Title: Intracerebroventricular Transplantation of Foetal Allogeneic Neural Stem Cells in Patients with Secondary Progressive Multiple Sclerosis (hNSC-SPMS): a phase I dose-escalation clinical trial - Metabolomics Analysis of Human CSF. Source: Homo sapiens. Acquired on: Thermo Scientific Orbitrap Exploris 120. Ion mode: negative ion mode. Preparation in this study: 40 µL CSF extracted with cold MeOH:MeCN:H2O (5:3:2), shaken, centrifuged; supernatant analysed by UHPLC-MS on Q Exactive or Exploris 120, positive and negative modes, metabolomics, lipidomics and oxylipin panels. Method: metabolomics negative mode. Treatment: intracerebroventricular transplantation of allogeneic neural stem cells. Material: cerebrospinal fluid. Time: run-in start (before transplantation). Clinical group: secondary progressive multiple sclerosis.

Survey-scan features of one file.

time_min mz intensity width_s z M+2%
2.60 537.1323 6.8e5 1 1 -
2.60 366.2686 6.4e5 11 - -
2.60 387.0608 5.9e5 1 - -
2.60 477.1109 4.3e5 1 - -
2.60 519.1035 3.5e5 2 - -
2.60 540.1067 2.4e5 1 - -
2.60 306.2012 1.5e5 2 - -
2.60 307.1945 1.2e5 2 - -
2.60 275.0364 1.1e5 4 - -
2.60 709.0559 1.0e5 3 - -
2.60 722.1466 8.3e4 5 - -
2.60 135.0425 7.5e4 4 - -
2.61 573.0909 1.4e6 1 1 60
2.61 357.0138 7.6e5 1 1 -
2.61 655.4216 4.7e5 1 - -
2.61 674.1283 4.3e5 1 1 49
2.61 600.1099 3.6e5 2 1 44
2.61 166.9937 2.4e5 5 - -
2.61 659.0267 2.2e5 1 - -
2.61 732.0672 1.9e5 2 - -
2.61 785.0540 1.7e5 2 - -
2.61 424.0740 1.3e5 3 - -
2.61 351.0520 1.0e5 2 - -
2.61 377.2989 9.6e4 5 - -
2.61 316.0748 8.8e4 3 - -
2.61 282.9952 7.0e4 1 - -
2.61 129.0194 6.8e4 2 - -
2.61 647.1097 1.5e6 1 1 69
2.61 893.1560 1.3e6 6 - -
2.61 805.1585 1.0e6 4 1 -
2.61 372.0647 1.0e6 1 - -
2.61 616.1047 8.1e5 2 1 30
2.61 373.0627 8.1e5 1 - -
2.61 789.1446 7.6e5 5 1 -
2.61 389.0766 6.5e5 1 1 -
2.61 449.0435 5.3e5 2 1 35
2.61 803.1064 5.3e5 6 1 -
2.61 391.0195 5.1e5 2 1 -
2.61 785.1095 3.0e5 5 1 -
2.61 553.1092 2.8e5 2 - -
2.61 375.0245 2.2e5 3 - -
2.61 581.1039 2.1e5 2 - -
2.61 277.2174 2.0e5 1 - -
2.61 792.1427 2.0e5 4 - -
2.61 298.0511 1.9e5 1 - -
2.61 509.0643 1.3e5 1 - -
2.61 357.0503 1.3e5 2 - -
2.61 579.0698 1.2e5 1 - -
2.61 535.0984 1.0e5 2 - -
2.61 255.0878 9.2e4 2 - -
2.61 672.0450 8.6e4 1 - -
2.61 321.0627 7.7e4 2 - -
2.61 114.0197 6.8e4 3 - -
2.61 578.0859 6.6e4 2 - -
2.62 861.0748 5.7e5 4 1 61
2.62 167.0201 2.6e5 1 - -
2.62 392.3173 1.2e5 2 - -
2.62 934.1286 1.1e5 3 - -
2.62 750.1298 1.0e5 1 - -
2.62 467.1233 1.3e5 2 - -
2.62 227.0149 1.1e5 4 - -
2.63 725.0870 1.2e6 1 1 70
2.63 327.2330 6.9e5 1 1 -
2.63 676.1081 4.2e5 2 1 33
2.63 595.1017 3.9e5 2 1 -
2.63 752.1062 2.1e5 2 - -
2.63 417.3221 2.0e5 12 - -
2.63 731.0478 1.3e5 1 - -
2.63 554.1098 1.1e5 2 - -
2.63 451.0228 1.0e5 2 - -
2.63 649.0889 1.5e6 1 1 70
2.63 748.1350 4.7e5 6 - -
2.63 671.2678 4.6e5 1 1 -
2.63 753.2262 3.9e5 1 - -
2.63 649.0526 3.2e5 1 1 47
2.63 613.0756 2.9e5 2 1 32
2.63 377.0036 2.3e5 2 - -
2.63 681.2964 2.3e5 1 - -
2.63 698.2867 1.4e5 1 - -
2.63 93.0206 1.1e5 2 - -
2.63 525.0778 8.4e4 2 - -
2.63 833.1700 6.6e4 3 - -
2.64 791.1427 3.7e5 4 - -
2.64 537.1142 1.3e5 1 - -
2.64 865.0711 1.1e5 4 - -
2.64 793.1422 9.0e4 3 - -
2.64 341.1967 8.3e4 2 - -
2.64 147.9466 7.6e4 4 - -
2.64 569.4972 2.3e5 1 - -
2.64 611.1329 1.0e5 1 - -
2.64 225.0321 7.1e4 2 - -
2.65 647.1097 1.4e6 1 1 64
2.65 674.1284 5.6e5 1 1 31
2.65 149.0096 5.4e5 4 - -
2.65 315.0578 3.7e5 2 - -
2.65 657.1381 2.2e5 1 1 -
2.65 241.0390 1.9e5 2 - -
2.65 349.0552 1.5e5 6 - -
2.65 819.1364 1.3e5 3 1 -
2.65 387.2752 9.8e4 2 - -
